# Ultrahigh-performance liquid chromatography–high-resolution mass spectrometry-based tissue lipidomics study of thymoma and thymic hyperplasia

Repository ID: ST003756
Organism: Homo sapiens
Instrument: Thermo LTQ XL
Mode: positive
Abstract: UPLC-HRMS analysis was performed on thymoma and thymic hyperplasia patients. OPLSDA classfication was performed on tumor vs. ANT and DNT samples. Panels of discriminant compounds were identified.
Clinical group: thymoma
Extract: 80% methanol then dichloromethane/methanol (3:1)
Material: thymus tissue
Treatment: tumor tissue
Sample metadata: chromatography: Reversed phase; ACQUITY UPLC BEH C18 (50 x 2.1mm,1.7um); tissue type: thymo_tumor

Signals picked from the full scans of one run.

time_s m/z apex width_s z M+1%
271 842.588 5.4e3 17 1 79
272 538.517 6.7e4 10 1 24
273 466.138 5.4e3 6 - -
274 802.593 3.7e4 10 1 41
274 445.118 4.7e3 13 - -
275 437.344 1.9e4 60 - -
277 804.550 5.3e3 10 1 47
277 125.985 4.8e3 12 - -
279 429.404 7.9e4 79 1 15
282 544.434 1.1e4 7 1 38
282 670.239 5.0e3 8 1 46
282 698.496 4.9e3 14 1 59
283 496.506 1.2e4 8 1 18
283 426.311 7.5e3 8 1 23
285 800.578 4.8e4 11 1 39
287 572.486 3.0e4 11 1 28
287 521.378 1.3e4 8 1 25
287 726.527 6.0e3 8 1 51
287 828.608 4.6e3 10 - -
287 528.496 4.4e3 9 1 41
288 537.353 5.0e3 9 1 27
289 544.470 1.1e4 9 1 28
289 196.818 5.9e3 30 - -
290 574.423 6.0e3 8 1 37
292 628.584 5.8e3 10 1 35
293 548.516 8.7e3 9 1 36
294 464.371 6.5e3 65 - -
299 547.518 1.5e4 8 - -
299 698.179 6.6e3 8 1 48
299 151.061 6.5e3 12 - -
300 652.633 1.1e4 8 1 56
300 678.504 7.6e3 10 1 37
300 776.576 6.4e3 17 1 43
301 574.531 5.1e3 9 1 34
302 714.211 1.2e4 16 1 45
302 100.075 6.8e3 36 - -
302 133.104 4.6e3 10 - -
303 113.107 4.9e4 39 - -
303 680.579 4.5e3 7 1 29
304 652.549 5.5e3 8 1 53
304 1012.197 5.2e3 7 - -
307 526.517 6.1e4 8 1 19
307 626.212 1.3e4 8 1 48
307 654.244 4.6e3 8 1 45
307 146.173 4.5e3 11 - -
309 678.564 6.8e3 9 1 41
309 102.125 4.3e3 8 - -
310 754.536 2.8e4 9 1 36
312 830.566 2.6e4 11 1 44
312 494.563 5.5e3 31 - -
312 824.576 4.3e3 11 - -
313 184.169 1.2e4 195 - -
313 510.485 7.0e3 7 - -
313 968.170 4.5e3 12 2 67
313 218.138 4.4e3 15 - -
315 123.055 4.5e4 230 - -
315 416.371 5.0e3 53 - -
316 116.143 4.2e4 173 - -
316 150.112 6.9e3 40 - -
316 667.631 4.3e3 10 1 53
317 113.107 5.0e4 10 - -
317 324.216 3.5e4 85 - -
317 100.111 2.3e4 129 - -
317 144.101 1.6e4 76 - -
317 172.133 8.1e3 56 - -
317 704.519 7.2e3 32 - -
317 196.819 6.1e3 20 - -
317 967.668 5.6e3 13 1 54
320 726.529 7.5e4 8 1 33
320 698.497 3.5e4 10 1 36
321 850.247 1.0e4 8 1 77
321 878.277 5.5e3 9 1 76
324 134.986 9.2e3 58 - -
324 119.089 4.4e3 33 - -
325 1153.717 1.2e4 6 1 61
325 102.128 5.8e3 21 - -
325 945.656 5.4e3 16 2 121
326 369.351 7.9e4 6 1 20
326 774.561 8.4e3 10 1 30
327 826.593 3.8e4 12 1 48
327 856.581 6.9e3 11 1 42
327 795.561 6.7e3 14 - -
327 522.147 6.2e3 14 1 28
327 488.392 6.2e3 44 - -
327 782.530 4.6e3 10 - -
328 510.486 5.7e3 9 1 48
328 727.572 5.0e3 13 1 55
328 272.937 4.5e3 23 - -
329 117.138 4.7e4 153 - -
329 802.593 1.8e4 14 - -
329 623.606 1.1e4 10 1 45
329 460.267 8.9e3 81 - -
329 792.550 7.5e3 8 1 41
330 677.557 2.2e4 9 1 44
330 221.060 1.6e4 49 - -
330 283.018 6.0e3 33 - -
330 356.939 4.7e3 74 - -
330 198.710 4.1e3 9 - -
331 384.346 4.3e4 19 1 15
331 788.520 1.8e4 12 1 45
